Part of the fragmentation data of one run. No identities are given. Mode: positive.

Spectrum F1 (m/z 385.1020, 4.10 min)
Mass;int
137.0595;999
138.0631;130
85.0285;102
127.0389;91
109.0270;69
159.0281;60
145.0479;52
207.1380;50
69.0344;48
105.0175;47

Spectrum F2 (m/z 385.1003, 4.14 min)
Mass;int
137.0598;999
127.0393;170
85.0282;120
138.0628;84
159.0278;64
97.0274;60
109.0296;54
105.0155;51
145.0477;49
69.0327;43

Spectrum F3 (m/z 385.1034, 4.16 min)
Mass;int
137.0601;999
138.0605;118
85.0281;102
127.0417;90
109.0271;55
145.0472;52
159.0327;47
69.0328;43
105.0207;42
71.0580;30

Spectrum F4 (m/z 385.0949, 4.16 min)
Mass;int
137.0595;999
85.0281;121
127.0397;105
138.0617;90
109.0285;64
145.0469;53
87.0071;46
159.0295;45
97.0276;38
105.0188;31

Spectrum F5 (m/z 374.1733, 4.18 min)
Mass;int
137.0596;999
138.0634;147
85.0294;107
145.0479;84
97.0297;77
127.0393;50
91.0360;47
153.0721;33
193.1113;31

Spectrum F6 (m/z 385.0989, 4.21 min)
Mass;int
137.0596;999
127.0385;140
138.0626;106
85.0285;92
105.0165;53
109.0278;50
145.0475;48
159.0295;38
97.0267;37
73.0291;32

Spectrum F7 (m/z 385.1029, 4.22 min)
Mass;int
137.0600;999
109.0286;114
127.0397;114
138.0636;86
85.0294;76
105.0185;54
159.0329;48
87.0068;47
145.0526;47
97.0260;37

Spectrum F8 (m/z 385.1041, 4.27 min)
Mass;int
137.0596;999
85.0272;157
138.0632;128
127.0406;103
109.0267;93
159.0309;71
97.0270;50
145.0476;45
105.0172;41
87.0080;38

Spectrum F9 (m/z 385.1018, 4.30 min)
Mass;int
137.0597;999
85.0289;120
127.0388;101
138.0630;90
159.0292;84
109.0270;75
105.0186;47
97.0280;43
145.0479;42
69.0341;35

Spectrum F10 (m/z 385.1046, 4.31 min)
Mass;int
137.0598;999
127.0382;139
138.0625;116
85.0290;112
109.0279;85
159.0285;50
105.0193;48
81.0325;47
69.0333;41
87.0086;40

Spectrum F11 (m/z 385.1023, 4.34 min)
Mass;int
137.0600;999
127.0401;142
138.0630;127
85.0279;110
159.0297;62
97.0282;55
105.0190;51
109.0298;51
145.0513;49
81.0347;41

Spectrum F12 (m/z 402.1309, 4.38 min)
Mass;int
137.0592;999
127.0393;150
138.0626;119
85.0276;99
145.0451;96
159.0250;89
109.0318;65
97.0285;48
87.0092;39
177.0455;35

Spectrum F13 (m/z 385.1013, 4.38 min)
Mass;int
137.0600;999
138.0622;122
127.0402;111
85.0278;98
159.0274;69
109.0292;49
105.0194;31
97.0300;30
145.0504;28
81.0326;26

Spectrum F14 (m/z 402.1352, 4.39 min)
Mass;int
137.0591;999
127.0392;137
145.0504;103
138.0663;71
85.0306;68
109.0279;66
105.0214;61
71.0479;32
159.0369;32
73.0298;28

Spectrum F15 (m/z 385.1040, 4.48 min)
Mass;int
137.0597;999
85.0274;101
127.0386;100
138.0625;80
109.0293;74
159.0290;57
145.0496;37
105.0184;35
81.0333;31
97.0290;29

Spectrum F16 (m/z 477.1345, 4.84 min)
Mass;int
163.0403;999
164.0445;105
325.0934;104
153.0537;101
326.0959;65
307.1084;63
181.0510;59
177.0555;50
111.0443;49
97.0270;48

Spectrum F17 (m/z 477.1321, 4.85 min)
Mass;int
163.0383;999
325.0868;129
97.0270;101
164.0406;80
181.0520;70
153.0523;68
326.0957;51
219.0804;46
123.0444;42
261.0892;40

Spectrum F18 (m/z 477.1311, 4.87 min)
Mass;int
163.0392;999
164.0417;132
325.0907;118
181.0509;79
135.0424;43
97.0304;37
214.0589;37
165.0710;33
231.0612;33

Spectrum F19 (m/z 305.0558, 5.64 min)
Mass;int
153.0174;999
231.0659;920
123.0445;914
149.0227;840
259.0659;170
150.0268;163
232.0666;161
161.0251;158
167.0329;134
154.0223;131

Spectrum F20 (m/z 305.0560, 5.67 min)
Mass;int
231.0661;999
153.0194;890
149.0247;846
123.0443;782
259.0593;264
167.0345;168
232.0651;133
161.0228;129
241.0454;129
213.0529;96

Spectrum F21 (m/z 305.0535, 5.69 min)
Mass;int
231.0659;999
153.0197;973
149.0241;838
123.0447;758
259.0600;269
167.0349;175
161.0230;138
213.0557;128
232.0714;124
195.0316;104

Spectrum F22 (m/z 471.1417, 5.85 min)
Mass;int
163.0398;999
85.0287;534
71.0482;503
129.0553;252
164.0429;199
325.0898;188
147.0672;159
181.0514;87
97.0278;55
309.1046;44

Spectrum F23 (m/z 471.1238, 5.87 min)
Mass;int
163.0388;999
85.0289;310
71.0484;280
129.0543;201
164.0407;135
147.0644;83
325.0900;55
83.0478;54
181.0517;28
97.0277;27

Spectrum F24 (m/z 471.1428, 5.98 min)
Mass;int
163.0389;999
85.0283;362
71.0489;311
129.0555;184
325.0915;165
147.0676;74
164.0455;66
181.0469;47
130.0638;38
326.0923;29

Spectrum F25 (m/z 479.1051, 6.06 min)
Mass;int
317.0641;999
163.0392;253
318.0717;165
325.0888;61
164.0424;46
85.0260;26
326.0905;23
319.0682;18
316.0564;17
308.7188;17

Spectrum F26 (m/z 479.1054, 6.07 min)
Mass;int
317.0651;999
163.0387;265
318.0701;233
325.0949;45
318.1566;26
164.0461;22
326.0722;20
98.0981;20
319.0583;20
319.1039;15

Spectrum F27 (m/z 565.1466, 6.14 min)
Mass;int
271.0592;999
273.0723;529
433.1156;422
272.0585;250
434.1089;83
401.1591;57
274.0728;52
435.1132;46
369.0747;45

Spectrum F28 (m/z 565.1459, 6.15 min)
Mass;int
271.0596;999
273.0782;451
433.1123;429
272.0604;156
434.1140;126
73.0269;85
133.0596;64
435.1168;54
331.1632;51
115.0394;47

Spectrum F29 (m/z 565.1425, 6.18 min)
Mass;int
271.0588;999
433.1176;383
273.0757;265
272.0628;134
434.1137;121
387.1475;54
272.1956;46
111.0977;41
73.0263;36
405.1414;34

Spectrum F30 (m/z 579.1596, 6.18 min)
Mass;int
271.0583;999
273.0757;525
433.1117;409
85.0289;162
272.0605;145
129.0548;130
147.0680;101
434.1222;86
71.0502;72
435.1113;56

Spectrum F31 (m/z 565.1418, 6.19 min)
Mass;int
271.0590;999
433.1124;554
273.0772;290
434.1172;157
272.0674;116
73.0287;58
92.9688;36
435.1348;34

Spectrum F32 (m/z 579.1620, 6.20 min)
Mass;int
271.0606;999
433.1124;414
273.0761;277
272.0613;123
434.1170;96
71.0478;74
129.0543;67
85.0294;59
147.0655;52
274.0793;35

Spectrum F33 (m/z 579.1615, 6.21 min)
Mass;int
271.0602;999
433.1137;361
272.0618;174
273.0760;174
85.0282;127
129.0540;85
434.1176;80
71.0495;77
147.0664;66
435.1286;32

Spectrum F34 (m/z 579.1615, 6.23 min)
Mass;int
271.0595;999
433.1121;431
272.0623;167
273.0768;129
85.0276;114
434.1194;99
129.0541;63
71.0482;55
147.0627;22
435.1149;19

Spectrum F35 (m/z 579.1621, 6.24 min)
Mass;int
271.0605;999
433.1120;440
272.0631;161
273.0752;159
434.1157;120
85.0280;80
71.0486;65
129.0557;58
147.0665;37
435.1264;24

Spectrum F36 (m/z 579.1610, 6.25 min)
Mass;int
271.0602;999
433.1122;461
272.0648;157
273.0750;143
85.0276;120
434.1147;109
129.0550;69
71.0483;65
147.0639;29
435.1227;27

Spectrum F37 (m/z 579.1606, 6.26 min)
Mass;int
271.0600;999
433.1136;366
272.0648;157
273.0768;107
434.1158;96
85.0274;95
129.0545;58
71.0504;39
147.0673;25
435.1337;21

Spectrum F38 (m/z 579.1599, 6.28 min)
Mass;int
271.0602;999
433.1129;418
272.0616;174
434.1149;108
273.0739;74
85.0277;70
71.0487;51
129.0537;41
147.0655;26
435.1214;15

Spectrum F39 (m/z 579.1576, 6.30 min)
Mass;int
271.0596;999
433.1114;407
272.0638;173
434.1155;114
85.0292;56
273.0761;50
129.0534;46
71.0481;25
435.1261;25
147.0648;19

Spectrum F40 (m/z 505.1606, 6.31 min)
Mass;int
147.0445;999
179.0701;165
309.0918;124
291.0868;75
148.0534;50
165.0522;46
81.0323;40
91.0661;38
161.0638;37
149.0493;33

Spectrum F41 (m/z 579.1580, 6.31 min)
Mass;int
271.0599;999
433.1116;418
272.0640;119
434.1122;106
85.0286;52
129.0541;38
273.0659;29
71.0486;23
579.1640;16
147.0624;15

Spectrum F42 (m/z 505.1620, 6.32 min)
Mass;int
147.0441;999
179.0687;185
148.0460;118
291.0819;102
309.0956;100
165.0567;96
161.0582;43
119.0499;43
292.1022;34
291.1376;34

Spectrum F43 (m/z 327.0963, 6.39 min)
Mass;int
147.0429;999
163.0396;190
148.0464;169
159.0539;70
119.0465;62
165.0524;56
164.0562;54
251.0236;50

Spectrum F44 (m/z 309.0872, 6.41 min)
Mass;int
147.0445;999
119.0488;167
81.0328;121
148.0487;83
165.0554;76
85.0271;60
97.0309;44
91.0557;37
69.0331;36
109.0312;29

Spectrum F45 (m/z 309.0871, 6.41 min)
Mass;int
147.0443;999
119.0486;219
148.0468;153
91.0523;63
109.0275;62
165.0524;52
99.0366;48
81.0343;39
208.0637;35
291.0855;29

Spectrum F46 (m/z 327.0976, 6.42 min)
Mass;int
147.0446;999
148.0445;125
163.0374;123
119.0510;107
81.0346;88
165.0148;48
164.0387;41
91.0495;39
291.0904;39
165.0520;31

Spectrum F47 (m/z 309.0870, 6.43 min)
Mass;int
147.0447;999
119.0506;165
148.0488;154
81.0347;131
85.0301;68
165.0523;67
69.0315;48
91.0539;40
109.0290;34
137.0711;23

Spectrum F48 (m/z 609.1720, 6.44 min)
Mass;int
301.0716;999
463.1173;450
302.0779;148
464.1299;132
163.0349;94
303.0865;62
147.0619;52
465.1323;48
129.0547;45

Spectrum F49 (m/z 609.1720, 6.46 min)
Mass;int
301.0699;999
463.1229;529
302.0744;151
464.1482;119
465.1262;58
163.0298;52
85.0288;51
129.0555;49
325.1102;47
71.0479;47

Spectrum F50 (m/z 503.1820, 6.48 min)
Mass;int
147.0442;999
179.0703;191
137.0572;144
165.0523;94
291.0880;94
309.1001;87
161.0588;72
175.0793;46
311.1265;45
199.0773;43

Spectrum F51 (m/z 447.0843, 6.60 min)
Mass;int
271.0591;999
287.0524;199
272.0592;121

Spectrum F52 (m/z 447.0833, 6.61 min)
Mass;int
271.0625;999
272.0648;193
287.0543;121
273.0672;53
288.0594;34

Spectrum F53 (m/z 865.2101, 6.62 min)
Mass;int
433.1110;999
434.1147;424
271.0646;155
272.0648;34

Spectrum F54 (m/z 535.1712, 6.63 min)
Mass;int
177.0546;999
178.0600;142
321.0973;120
179.0702;101
339.1092;87
441.0833;42
196.0665;38
180.0773;34
195.0649;34
177.1684;32

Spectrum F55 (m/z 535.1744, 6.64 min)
Mass;int
177.0544;999
179.0667;156
339.1026;109
178.0588;90
321.1014;66
289.0586;34
340.1123;32
109.0255;31
145.0296;27
65.0401;25

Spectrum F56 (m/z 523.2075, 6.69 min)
Mass;int
121.1020;999
149.0941;579
177.0537;366
311.1553;290
167.1101;278
107.0825;277
93.0694;236
119.0873;134
315.1524;131
312.1447;128

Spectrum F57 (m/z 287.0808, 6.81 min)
Mass;int
167.0346;999
147.0437;633
153.0190;543
107.0499;396
215.0724;369
149.0250;312
243.0663;151
119.0478;101
148.0453;101
123.0432;79

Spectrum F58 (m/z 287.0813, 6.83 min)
Mass;int
167.0342;999
147.0437;594
215.0694;306
107.0481;266
153.0170;259
149.0249;158
243.0663;93
119.0517;84
123.0441;52
91.0547;50

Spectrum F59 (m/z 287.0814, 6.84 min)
Mass;int
167.0346;999
147.0444;701
153.0185;140
215.0694;132
168.0378;130
119.0486;122
107.0489;115
149.0209;88
148.0463;59
123.0399;40

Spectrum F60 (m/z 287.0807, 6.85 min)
Mass;int
167.0336;999
147.0440;575
119.0501;114
153.0215;81
149.0220;77
215.0719;77
107.0497;55
168.0403;52
91.0526;37
123.0441;31

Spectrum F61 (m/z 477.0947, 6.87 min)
Mass;int
301.0693;999
302.0740;166
105.0343;114
177.0551;98
163.0343;89
109.0241;40
267.1006;34

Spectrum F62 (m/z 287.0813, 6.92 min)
Mass;int
167.0337;999
147.0442;514
168.0348;82
119.0494;81
148.0476;62
123.0433;54
91.0535;35
107.0485;26
165.0541;24
185.0436;18

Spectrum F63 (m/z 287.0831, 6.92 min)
Mass;int
167.0343;999
147.0433;621
119.0491;125
168.0383;88
148.0480;45
123.0441;32
91.0525;31
107.0483;28
165.0554;24
169.0498;15

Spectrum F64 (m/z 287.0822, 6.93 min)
Mass;int
167.0336;999
147.0440;641
119.0485;120
168.0363;86
123.0458;53
148.0457;51
189.0544;29
107.0514;28
215.0640;26
91.0524;26

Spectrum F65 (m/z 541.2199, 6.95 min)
Mass;int
121.1021;999
149.0942;468
167.1084;402
311.1483;399
107.0851;303
293.1405;275
93.0705;263
177.0572;220
195.0658;138
150.0992;118

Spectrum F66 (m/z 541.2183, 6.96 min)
Mass;int
121.1008;999
149.0963;489
167.1077;428
311.1501;332
93.0688;318
107.0837;238
293.1423;225
177.0576;152
149.0568;152
119.0849;148

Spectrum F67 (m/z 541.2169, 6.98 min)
Mass;int
121.1011;999
149.0948;467
167.1066;392
311.1512;296
93.0707;234
312.1460;142
293.1382;141
122.1053;138
107.0839;126
177.0542;113

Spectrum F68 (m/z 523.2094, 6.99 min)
Mass;int
121.1003;999
149.0938;603
273.0734;354
167.1065;235
311.1547;229
119.0909;185
177.0579;161
293.1390;149
149.0611;144
93.0695;133

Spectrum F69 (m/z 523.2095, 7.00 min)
Mass;int
121.1006;999
177.0524;286
149.0943;283
311.1484;248
273.0697;202
93.0704;183
139.1130;138
127.0403;136
167.1066;132
107.0876;112

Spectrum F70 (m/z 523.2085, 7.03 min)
Mass;int
121.1012;999
149.0958;434
311.1439;329
167.1056;307
93.0679;263
293.1347;251
107.0859;237
122.1079;158
149.0619;116
119.0906;112

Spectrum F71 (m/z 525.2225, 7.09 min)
Mass;int
121.1007;999
149.0969;498
179.0708;380
311.1483;348
167.1066;224
107.0859;197
293.1402;183
79.0523;133
197.0802;132
97.0278;121

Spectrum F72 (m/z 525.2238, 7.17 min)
Mass;int
121.1001;999
149.0949;565
179.0714;515
167.1057;294
311.1496;289
293.1395;283
93.0689;221
197.0785;207
122.1041;176
107.0860;163

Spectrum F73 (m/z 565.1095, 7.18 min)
Mass;int
317.0635;999
318.0628;193
127.0356;117
159.0270;66
149.0612;57
109.0266;54

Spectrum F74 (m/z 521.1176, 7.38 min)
Mass;int
273.0759;999
153.0175;240
274.0784;151
340.1197;54
97.0238;33
357.1206;33
139.0927;30
179.0549;30

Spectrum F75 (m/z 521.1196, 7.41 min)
Mass;int
273.0755;999
153.0208;163
274.0761;151
154.0189;43
64.0350;40
147.0514;32
165.0763;30
109.0323;27
85.0301;25
297.1255;24

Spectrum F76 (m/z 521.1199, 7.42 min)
Mass;int
273.0755;999
153.0174;184
274.0771;161
85.0276;45
271.0535;39
127.0427;35
275.0725;28
221.2004;27
275.1348;24
147.0486;23

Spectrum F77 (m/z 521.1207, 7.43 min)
Mass;int
273.0740;999
274.0786;162
153.0177;161
127.0379;55
271.0571;53
163.0426;42
145.0471;37
272.0669;34
147.0537;32
85.0279;31

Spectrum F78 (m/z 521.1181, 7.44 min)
Mass;int
273.0758;999
271.0557;236
274.0780;223
153.0198;112
272.0643;50
275.0778;43
127.9107;34
145.0527;34
127.0386;33
205.0861;32

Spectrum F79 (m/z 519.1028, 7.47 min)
Mass;int
271.0590;999
273.0763;545
272.0595;219
153.0137;131
85.0324;62
171.0271;51
271.2159;49
96.0362;44
397.0928;44
167.1075;42

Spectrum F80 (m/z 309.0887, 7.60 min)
Mass;int
147.0429;999
81.0342;125
119.0476;110
148.0497;75
109.0267;66
85.0327;59
91.0542;49
165.0539;44
291.0796;33
99.0479;28

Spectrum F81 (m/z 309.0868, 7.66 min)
Mass;int
147.0441;999
81.0332;131
148.0467;109
119.0492;92
85.0296;54
109.0261;52
99.0424;47
91.0532;40
97.0274;26
165.0687;20

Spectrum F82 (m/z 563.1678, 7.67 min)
Mass;int
255.0645;999
417.1215;282
256.0824;134
418.1114;74
129.0562;69
177.0700;63
85.0281;60
265.0671;44

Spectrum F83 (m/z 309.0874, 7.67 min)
Mass;int
147.0444;999
119.0488;113
148.0453;101
81.0327;95
165.0592;41
69.0341;32
91.0558;27
85.0267;25
109.0263;24
291.1086;20

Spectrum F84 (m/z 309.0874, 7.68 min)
Mass;int
147.0435;999
81.0328;109
148.0481;106
119.0474;85
85.0277;61
109.0291;58
91.0526;43
101.0131;26
69.0336;23
166.0537;22

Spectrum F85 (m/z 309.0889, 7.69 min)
Mass;int
147.0435;999
119.0491;160
148.0443;113
81.0323;111
85.0270;84
69.0362;71
165.0538;51
91.0582;30
97.0286;27
291.0874;26

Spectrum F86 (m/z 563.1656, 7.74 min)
Mass;int
255.0638;999
417.1157;261
256.0668;189
418.1190;91
85.0294;54
71.0464;40
419.1205;26
417.2755;25
147.0621;21
129.0525;18

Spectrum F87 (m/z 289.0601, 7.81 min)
Mass;int
153.0173;999
163.0412;779
164.0423;133
111.0061;105
135.0450;76
154.0237;69
145.0314;68
139.0354;62
287.0492;59
179.0380;59

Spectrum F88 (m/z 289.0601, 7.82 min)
Mass;int
153.0175;999
163.0383;543
164.0455;80
145.0297;78
135.0443;69
287.0509;63
154.0403;55
123.0444;49
107.0452;45
154.0220;44

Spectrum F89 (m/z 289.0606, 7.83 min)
Mass;int
153.0181;999
163.0392;775
154.0226;110
135.0450;96
145.0285;94
164.0419;63
287.0536;58
123.0419;45
111.0077;37
117.0333;35

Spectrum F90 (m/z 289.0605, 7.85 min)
Mass;int
153.0185;999
163.0386;743
145.0293;115
135.0450;85
154.0215;72
164.0427;57
179.0338;48
117.0336;43
287.0540;42
123.0430;39

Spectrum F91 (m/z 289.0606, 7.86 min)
Mass;int
153.0185;999
163.0396;665
145.0278;108
154.0207;79
135.0447;69
164.0433;58
287.0570;47
179.0344;44
123.0449;41
117.0340;40

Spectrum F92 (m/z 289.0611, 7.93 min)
Mass;int
153.0190;999
163.0389;700
145.0284;118
154.0210;81
135.0439;66
164.0428;55
179.0333;45
123.0433;40
111.0064;33
117.0322;29

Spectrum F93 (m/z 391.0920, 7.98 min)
Mass;int
259.0606;999
287.0531;818
153.0189;461
231.0635;302
305.0631;239
149.0226;161
195.0353;138
288.0584;124
260.0659;93
123.0462;71

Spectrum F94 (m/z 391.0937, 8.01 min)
Mass;int
259.0598;999
153.0174;852
287.0508;666
195.0276;365
231.0680;282
305.0619;258
149.0284;255
260.0631;180
123.0452;177
288.0584;74

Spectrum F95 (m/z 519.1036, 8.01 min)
Mass;int
271.0583;999
127.0379;200
145.0480;171
85.0283;156
272.0681;143
159.0287;73
231.0468;72
109.0311;68
99.0415;54
97.0297;51

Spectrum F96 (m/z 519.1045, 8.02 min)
Mass;int
271.0592;999
272.0646;164
127.0420;127
97.0260;123
109.0297;119
159.0277;115
85.0281;109
145.0470;82
87.0059;72
105.0176;60

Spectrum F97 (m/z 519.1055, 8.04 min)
Mass;int
271.0587;999
127.0379;257
272.0611;160
85.0271;149
109.0269;81
145.0546;68
159.0272;54
271.1375;46
69.0320;41
129.0152;37

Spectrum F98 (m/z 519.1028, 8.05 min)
Mass;int
271.0606;999
85.0285;225
127.0414;204
272.0598;204
159.0282;127
109.0256;106
69.0370;93
99.0423;79
231.0495;78
105.0162;77

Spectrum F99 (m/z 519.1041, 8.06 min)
Mass;int
271.0586;999
272.0570;164
127.0396;163
145.0495;108
85.0275;107
109.0250;91
231.0529;78
97.0280;75
105.0226;57
159.0321;55

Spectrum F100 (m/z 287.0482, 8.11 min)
Mass;int
153.0167;999
163.0403;580
64.0667;81

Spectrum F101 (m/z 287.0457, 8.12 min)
Mass;int
153.0196;999
163.0381;806
145.0283;242
135.0445;200
161.0616;160
258.0397;147
179.0362;130
269.0346;116

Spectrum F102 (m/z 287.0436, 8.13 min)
Mass;int
153.0167;999
163.0382;307
135.0455;239
269.0433;87
137.9920;84
145.0295;80
153.0763;75
245.0250;73
111.0524;69
108.0815;67

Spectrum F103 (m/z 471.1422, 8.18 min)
Mass;int
163.0393;999
85.0277;541
71.0495;395
129.0560;273
325.0880;178
164.0421;100
147.0664;75
163.0917;46
111.0423;46
307.0814;39

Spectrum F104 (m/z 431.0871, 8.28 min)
Mass;int
255.0642;999
271.0604;244
256.0687;148
257.0684;39
255.1496;30
272.0691;29
281.0736;23
125.0973;19

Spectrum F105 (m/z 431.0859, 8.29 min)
Mass;int
255.0657;999
271.0610;127
256.0722;109
255.1728;17
257.0652;12
272.0697;12
287.0410;10

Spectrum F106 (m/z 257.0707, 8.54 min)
Mass;int
153.0190;999
131.0510;236
103.0523;211
132.0491;81
107.0470;61
154.0201;52
173.0534;48

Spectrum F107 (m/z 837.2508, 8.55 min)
Mass;int
257.0801;999
419.1342;407
420.1309;141
258.0860;91
421.1143;48
259.0797;44

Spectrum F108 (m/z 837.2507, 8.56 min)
Mass;int
257.0823;999
419.1319;559
258.0827;180
420.1351;137
421.1285;38
420.2166;29
459.8787;26
464.1050;24
257.2352;24
215.0917;23

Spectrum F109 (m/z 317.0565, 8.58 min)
Mass;int
302.0410;999
303.0435;218
301.0367;67
167.0316;55
227.0623;31
285.0497;28
245.0756;27
274.0452;25
228.0421;22
229.0484;21

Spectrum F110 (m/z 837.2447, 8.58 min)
Mass;int
257.0810;999
419.1346;491
258.0808;175
420.1336;103
419.3926;31
419.2680;27
258.1625;27
832.0739;26

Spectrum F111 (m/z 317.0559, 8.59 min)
Mass;int
302.0417;999
303.0464;159
301.0335;49
274.0432;36
304.0539;29
137.0248;17
257.0525;14
228.0414;14
153.0224;13
229.0469;11

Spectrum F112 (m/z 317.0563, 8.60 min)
Mass;int
302.0420;999
303.0457;173
301.0323;35
274.0466;24
304.0464;23
137.0234;13

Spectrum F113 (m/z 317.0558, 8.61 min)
Mass;int
302.0421;999
303.0452;154
274.0472;36
301.0345;33
304.0482;20
137.0222;12

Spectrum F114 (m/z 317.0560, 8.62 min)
Mass;int
302.0420;999
303.0446;157
301.0332;41
274.0477;31
304.0448;17

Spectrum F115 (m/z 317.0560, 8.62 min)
Mass;int
302.0418;999
303.0450;142
301.0363;33
274.0475;26
304.0508;20
137.0230;10

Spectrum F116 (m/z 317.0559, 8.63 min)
Mass;int
302.0421;999
303.0457;170
301.0309;36
274.0475;28
304.0471;18
137.0223;12

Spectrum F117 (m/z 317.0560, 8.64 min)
Mass;int
302.0421;999
303.0455;173
301.0355;31
274.0475;26
304.0458;20

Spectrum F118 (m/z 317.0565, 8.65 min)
Mass;int
302.0426;999
303.0456;164
301.0335;38
274.0454;35
304.0486;22

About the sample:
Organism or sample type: Glycocystis beckeri
Mass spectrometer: micrOTOF-Q II
Sample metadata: setting: southwestern temperate; phylogenetic clade: ag; material: leaf extract
Dataset: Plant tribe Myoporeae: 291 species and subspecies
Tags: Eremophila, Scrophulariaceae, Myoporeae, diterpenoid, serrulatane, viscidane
